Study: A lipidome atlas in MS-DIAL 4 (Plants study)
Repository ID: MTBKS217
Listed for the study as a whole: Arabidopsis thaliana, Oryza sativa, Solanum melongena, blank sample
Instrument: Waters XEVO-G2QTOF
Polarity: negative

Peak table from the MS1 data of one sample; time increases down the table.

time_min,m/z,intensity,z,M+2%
10.92,219.842,2.9e2,-,-
10.92,144.880,6.7e2,-,-
10.92,255.823,3.5e2,-,-
10.92,158.889,2.4e2,-,-
10.93,123.055,4.4e2,-,-
10.93,156.983,4.0e2,-,-
10.93,669.441,3.0e2,-,-
10.93,240.871,2.8e2,-,-
10.95,245.946,3.2e2,-,-
10.95,219.845,3.9e2,-,-
10.95,142.884,3.8e2,-,-
10.96,159.979,3.6e2,-,-
10.96,197.811,2.6e2,-,-
10.96,134.036,3.8e2,-,-
10.96,123.060,3.7e2,-,-
10.97,695.472,7.1e2,-,-
10.97,142.881,3.7e2,-,-
10.97,107.027,3.2e2,-,-
10.98,124.053,6.9e2,-,-
10.98,669.448,2.5e2,1,-
10.99,245.950,3.9e2,-,-
11.00,697.480,3.3e2,-,-
11.00,127.051,3.9e2,-,-
11.02,255.824,6.1e2,-,-
11.02,671.465,5.7e2,-,-
11.02,136.055,3.5e2,-,-
11.02,231.931,4.6e2,-,-
11.02,693.451,3.5e2,-,-
11.02,134.036,3.5e2,-,-
11.02,101.935,3.0e2,-,-
11.02,112.985,2.7e2,-,-
11.02,150.067,2.7e2,-,-
11.02,670.453,2.6e2,-,-
11.03,130.996,2.9e2,-,-
11.03,121.034,2.5e2,-,-
11.03,144.923,3.9e2,-,-
11.04,110.039,3.5e2,-,-
11.04,142.886,3.4e2,-,-
11.04,231.935,2.9e2,-,-
11.04,197.810,3.2e2,-,-
11.04,257.819,2.9e2,-,-
11.04,102.934,2.4e2,-,-
11.04,123.057,3.1e2,-,-
11.04,137.009,2.5e2,-,-
11.05,148.051,3.6e2,-,-
11.06,691.438,4.2e2,-,-
11.06,101.933,2.6e2,-,-
11.07,159.976,4.8e2,-,-
11.07,162.893,3.2e2,-,-
11.07,245.950,4.3e2,-,-
11.07,162.890,2.6e2,-,-
11.07,134.034,2.6e2,-,-
11.08,106.040,5.1e2,-,-
11.08,125.037,3.0e2,-,-
11.09,322.714,2.7e2,-,-
11.10,695.461,5.0e2,-,-
11.10,144.878,3.9e2,-,-
11.10,137.038,3.4e2,-,-
11.10,197.806,2.8e2,-,-
11.11,161.892,2.7e2,-,-
11.11,123.057,4.3e2,-,-
11.12,146.966,4.7e2,-,-
11.12,696.462,2.9e2,-,-
11.13,136.051,3.3e2,-,-
11.13,148.050,2.7e2,-,-
11.13,430.627,2.6e2,-,-
11.13,120.059,2.4e2,-,-
11.13,669.441,4.5e2,-,-
11.13,231.934,3.5e2,-,-
11.15,671.458,5.7e2,-,-
11.15,257.818,3.1e2,-,-
11.16,150.067,3.2e2,-,-
11.16,219.844,2.9e2,-,-
11.16,670.444,2.7e2,-,-
11.17,671.470,4.2e2,-,-
11.17,669.451,4.1e2,-,-
11.17,245.946,4.0e2,-,-
11.17,144.879,3.0e2,-,-
11.17,195.813,2.6e2,-,-
11.17,122.036,2.8e2,-,-
11.17,137.009,2.4e2,-,-
11.18,112.983,2.6e2,-,-
11.18,255.822,3.3e2,-,-
11.18,322.712,2.7e2,-,-
11.19,231.931,4.3e2,-,-
11.19,123.053,4.2e2,-,-
11.19,485.282,3.5e2,-,-
11.19,162.894,3.3e2,-,-
11.20,377.271,4.8e2,-,-
11.20,320.718,3.4e2,-,-
11.20,221.843,2.9e2,-,-
11.20,134.034,3.7e2,-,-
11.21,672.470,3.1e2,-,-
11.21,110.037,2.6e2,-,-
11.22,112.997,4.1e2,-,-
11.22,142.882,3.8e2,-,-
11.23,127.050,4.2e2,-,-
11.23,695.467,6.0e2,-,-
11.24,134.892,2.4e2,-,-
11.25,693.454,3.3e2,1,-
11.25,102.931,5.1e2,-,-
11.25,243.952,2.9e2,-,-
11.25,187.940,4.4e2,-,-
11.26,159.977,4.6e2,-,-
11.26,245.949,2.9e2,-,-
11.26,148.050,4.6e2,-,-
11.27,671.464,6.1e2,-,-
11.28,106.043,2.9e2,-,-
11.28,150.068,3.4e2,-,-
11.28,693.445,3.3e2,-,-
11.28,110.036,2.8e2,-,-
11.29,124.050,5.0e2,-,-
11.29,146.964,5.0e2,-,-
11.29,127.051,2.9e2,-,-
11.29,136.052,3.8e2,-,-
11.29,219.839,3.1e2,-,-
11.30,106.039,6.3e2,-,-
11.30,187.940,2.8e2,-,-
11.30,695.463,7.0e2,-,-
11.30,219.847,2.5e2,-,-
11.31,159.977,3.7e2,-,-
11.31,243.952,2.7e2,-,-
11.31,221.843,2.7e2,-,-
11.32,240.870,4.6e2,-,-
11.33,127.047,3.5e2,-,-
11.33,195.810,2.4e2,-,-
11.34,322.715,2.8e2,-,-
11.35,124.050,3.9e2,-,-
11.35,693.459,3.3e2,1,-
11.35,127.053,2.8e2,-,-
11.35,112.987,2.8e2,-,-
11.36,110.037,2.4e2,-,-
11.36,669.441,4.1e2,-,-
11.37,695.468,6.4e2,1,-
11.37,142.880,4.9e2,-,-
11.37,320.715,2.7e2,-,-
11.37,243.957,2.7e2,-,-
11.37,162.889,2.5e2,-,-
11.37,144.923,2.5e2,-,-
11.38,231.930,5.3e2,-,-
11.38,322.719,2.9e2,-,-
11.38,125.033,2.8e2,-,-
11.39,669.461,3.6e2,-,-
11.39,121.042,2.6e2,-,-
11.39,159.894,3.2e2,-,-
11.40,124.052,4.6e2,-,-
11.40,195.811,2.4e2,-,-
11.41,146.961,2.5e2,-,-
11.41,137.007,3.7e2,-,-
11.41,127.051,2.8e2,-,-
11.42,938.541,4.5e2,-,-
11.42,257.819,2.6e2,-,-
11.42,693.444,2.7e2,-,-
11.43,231.934,4.5e2,-,-
11.43,162.894,2.7e2,-,-
11.43,245.946,4.7e2,-,-
11.43,197.808,2.5e2,-,-
11.43,224.897,2.5e2,-,-
11.44,159.978,5.4e2,-,-
11.44,144.923,3.8e2,-,-
11.44,137.034,2.6e2,-,-
11.44,113.000,3.1e2,-,-
11.44,221.842,3.0e2,-,-
11.44,136.052,3.7e2,-,-
11.44,148.049,2.5e2,-,-
11.45,159.974,4.2e2,-,-
11.46,142.883,2.9e2,-,-
11.46,255.823,2.8e2,-,-
11.46,669.452,4.1e2,-,-
11.47,245.947,5.0e2,-,-
11.47,130.993,2.6e2,-,-
11.47,485.284,2.5e2,-,-
11.47,189.860,2.5e2,-,-
11.48,110.038,5.5e2,-,-
11.48,123.056,2.9e2,-,-
11.49,255.818,2.4e2,-,-
11.50,695.467,6.9e2,-,-
11.50,219.850,2.6e2,-,-
11.50,120.057,2.4e2,-,-
11.51,322.722,2.5e2,-,-
11.51,159.976,6.3e2,-,-
11.51,257.816,2.4e2,-,-
11.51,110.039,2.8e2,-,-
11.51,112.987,2.5e2,-,-
11.52,134.036,3.5e2,-,-
11.53,148.052,4.0e2,-,-
11.53,697.477,3.2e2,-,-
11.53,101.934,2.7e2,-,-
11.53,130.995,4.7e2,-,-
11.54,669.457,6.4e2,-,-
11.54,195.815,3.5e2,-,-
11.54,245.950,2.7e2,-,-
11.54,144.924,3.6e2,-,-
11.54,134.040,2.6e2,-,-
11.54,160.891,2.5e2,-,-
11.55,127.050,2.7e2,-,-
11.55,112.985,2.7e2,-,-
11.56,144.882,4.8e2,-,-
11.57,672.467,3.0e2,-,-
11.57,938.523,3.0e2,-,-
11.57,146.965,5.2e2,-,-
11.57,134.037,4.1e2,-,-
11.58,694.464,3.3e2,-,-
11.58,110.037,3.3e2,-,-
11.58,137.008,3.2e2,-,-
11.58,187.942,4.8e2,-,-
11.58,142.882,3.6e2,-,-
11.59,734.468,2.4e2,-,-
11.59,159.897,3.0e2,-,-
11.60,671.463,6.3e2,-,-
11.60,255.820,4.1e2,-,-
11.60,112.999,2.6e2,-,-
11.60,696.461,2.6e2,-,-
11.60,195.807,2.4e2,-,-
11.61,197.807,3.0e2,-,-
11.61,320.715,2.4e2,-,-
11.62,148.051,3.4e2,-,-
11.62,144.924,2.7e2,-,-
11.63,146.967,5.2e2,-,-
11.63,120.058,3.2e2,-,-
11.63,245.954,2.8e2,-,-
11.63,693.437,3.1e2,-,-
11.63,131.037,2.6e2,-,-
11.64,199.803,3.4e2,-,-
11.64,142.883,3.3e2,-,-
11.64,150.069,2.4e2,-,-
11.65,187.940,5.2e2,-,-
11.65,136.048,3.2e2,-,-
11.65,112.986,2.5e2,-,-
11.65,122.037,2.8e2,-,-
11.65,322.715,2.4e2,-,-
11.67,101.935,2.8e2,-,-
11.68,693.445,5.7e2,-,-
11.68,245.955,5.4e2,-,-
11.68,112.983,3.3e2,-,-
11.68,231.933,4.6e2,-,-
11.68,110.043,3.0e2,-,-
11.69,231.928,6.5e2,-,-
11.69,219.845,3.5e2,-,-
11.69,669.467,3.2e2,-,-
11.69,255.822,3.6e2,-,-
11.70,697.487,3.1e2,-,-
11.70,693.460,4.9e2,-,-
11.70,243.954,2.7e2,-,-
11.71,123.056,4.8e2,-,-
11.71,182.838,2.6e2,-,-
11.72,124.052,4.9e2,-,-
11.72,137.011,2.6e2,-,-
11.73,101.934,2.8e2,-,-
11.73,124.050,4.1e2,-,-
11.73,142.883,3.7e2,-,-
11.73,110.040,2.5e2,-,-
11.73,150.069,3.0e2,-,-
11.73,219.848,2.8e2,-,-
11.73,137.035,2.4e2,-,-
11.74,136.051,4.7e2,-,-
11.74,146.966,3.7e2,-,-
11.74,156.978,2.6e2,-,-
11.75,196.885,2.5e2,-,-
11.75,245.947,4.4e2,-,-
11.76,107.023,4.0e2,-,-
11.76,257.820,3.7e2,-,-
11.79,134.035,4.0e2,-,-
11.79,125.038,2.4e2,-,-
11.80,136.053,3.9e2,-,-
11.80,320.715,3.3e2,-,-
11.81,159.067,2.9e2,-,-
11.81,697.469,2.7e2,-,-
11.81,101.929,3.4e2,-,-
11.81,159.977,4.4e2,-,-
11.82,110.037,3.4e2,-,-
11.82,122.038,2.6e2,-,-
11.83,124.049,5.5e2,-,-
11.83,693.446,4.0e2,-,-
11.83,144.879,3.3e2,-,-
11.84,245.951,3.6e2,-,-
11.84,197.807,3.4e2,-,-
11.84,255.819,2.5e2,-,-
11.84,120.053,2.5e2,-,-
11.84,136.050,3.6e2,-,-
11.86,142.883,3.3e2,-,-
11.86,696.482,2.7e2,-,-
11.86,187.940,4.5e2,-,-
11.86,243.957,2.6e2,-,-
11.86,144.881,4.6e2,-,-
11.86,159.974,4.4e2,-,-
11.88,693.437,4.4e2,-,-
11.88,102.936,3.0e2,-,-
11.88,695.465,6.2e2,1,-
11.88,201.957,4.3e2,-,-
11.88,130.992,4.1e2,-,-
11.88,430.633,3.0e2,-,-
11.88,112.998,3.0e2,-,-
11.89,136.054,3.5e2,-,-
11.89,219.846,2.5e2,-,-
11.89,669.450,4.4e2,-,-
11.89,110.041,4.4e2,-,-
11.89,150.066,4.2e2,-,-
11.89,243.946,3.3e2,-,-
11.90,693.450,3.5e2,-,-
11.90,697.485,3.0e2,-,-
11.90,257.815,2.6e2,-,-
11.91,148.051,4.1e2,-,-
11.91,320.718,2.7e2,-,-
11.91,144.876,3.7e2,-,-
11.93,136.049,4.2e2,-,-
11.93,696.463,2.5e2,-,-
11.93,187.942,4.2e2,-,-
11.93,195.810,2.7e2,-,-
11.93,162.893,2.6e2,-,-
11.94,187.945,4.0e2,-,-
11.94,134.035,3.2e2,-,-
11.94,182.839,2.8e2,-,-
11.94,197.811,2.4e2,-,-
11.94,322.715,3.3e2,-,-
11.94,280.919,2.4e2,-,-
11.94,130.993,3.2e2,-,-
11.95,101.934,3.1e2,-,-
11.95,112.984,2.9e2,-,-
11.96,695.457,3.9e2,-,-
11.96,146.968,4.0e2,-,-
11.96,160.894,2.6e2,-,-
11.97,127.051,4.0e2,-,-
11.97,159.977,4.4e2,-,-
11.97,127.049,3.5e2,-,-
11.97,101.931,2.7e2,-,-
11.97,120.056,2.7e2,-,-
11.97,219.844,4.1e2,-,-
11.98,192.932,2.5e2,-,-
11.99,144.882,5.4e2,-,-
11.99,221.903,2.5e2,-,-
11.99,671.468,6.5e2,-,-
11.99,130.991,2.6e2,-,-
11.99,255.824,2.4e2,-,-
12.00,106.041,5.5e2,-,-
12.00,144.880,4.3e2,-,-
12.00,694.454,3.0e2,-,-
12.00,162.892,2.9e2,-,-
12.00,134.038,3.7e2,-,-
12.01,245.948,2.8e2,-,-
12.01,195.811,4.6e2,-,-
12.01,221.842,4.2e2,-,-
12.02,159.977,2.7e2,-,-
12.02,124.055,2.6e2,-,-
12.02,134.035,4.1e2,-,-
12.03,148.054,2.5e2,-,-
12.04,144.925,2.5e2,-,-
12.05,101.934,4.1e2,-,-
12.05,219.847,3.1e2,-,-
12.05,697.486,2.5e2,-,-
12.05,669.457,3.9e2,-,-
12.05,240.870,2.5e2,-,-
12.06,127.053,4.1e2,-,-
12.06,243.955,2.5e2,-,-
12.06,671.466,6.6e2,-,-
12.06,130.041,3.6e2,-,-
12.07,197.804,2.5e2,-,-
12.07,696.468,3.5e2,-,-
12.07,144.922,2.6e2,-,-
12.07,320.716,2.5e2,-,-
12.07,693.443,4.8e2,-,-
12.07,125.036,3.0e2,-,-
12.07,669.446,2.5e2,-,-
12.08,110.041,3.7e2,-,-
12.09,695.467,6.9e2,-,-
12.09,120.057,3.0e2,-,-
12.09,134.895,2.4e2,-,-
12.09,136.050,4.0e2,-,-
12.10,187.942,6.0e2,-,-
12.10,255.822,2.6e2,-,-
12.10,257.817,4.6e2,-,-
12.10,142.882,3.9e2,-,-
12.10,669.452,2.5e2,-,-
12.11,124.052,5.6e2,-,-
12.11,696.481,3.0e2,-,-
12.11,112.985,2.7e2,-,-
12.11,113.000,2.7e2,-,-
12.12,226.898,3.0e2,-,-
12.12,144.881,4.9e2,-,-
12.12,101.934,3.1e2,-,-
12.13,110.037,4.1e2,-,-
12.13,127.051,3.5e2,-,-
12.13,669.446,3.0e2,-,-
12.13,195.812,2.5e2,-,-
12.13,134.037,2.8e2,-,-
12.14,120.058,3.4e2,-,-
12.14,257.821,3.2e2,-,-
12.14,123.054,2.6e2,-,-
12.15,146.965,5.9e2,-,-
12.15,320.715,2.6e2,-,-
12.16,134.033,4.0e2,-,-
12.16,123.058,3.5e2,-,-
12.16,322.716,3.2e2,-,-
12.16,107.027,3.1e2,-,-
12.16,697.488,2.5e2,-,-
12.16,377.274,2.9e2,-,-
12.16,110.044,2.8e2,-,-
12.16,161.886,2.6e2,-,-
12.16,693.442,3.8e2,-,-
12.16,144.925,2.5e2,-,-
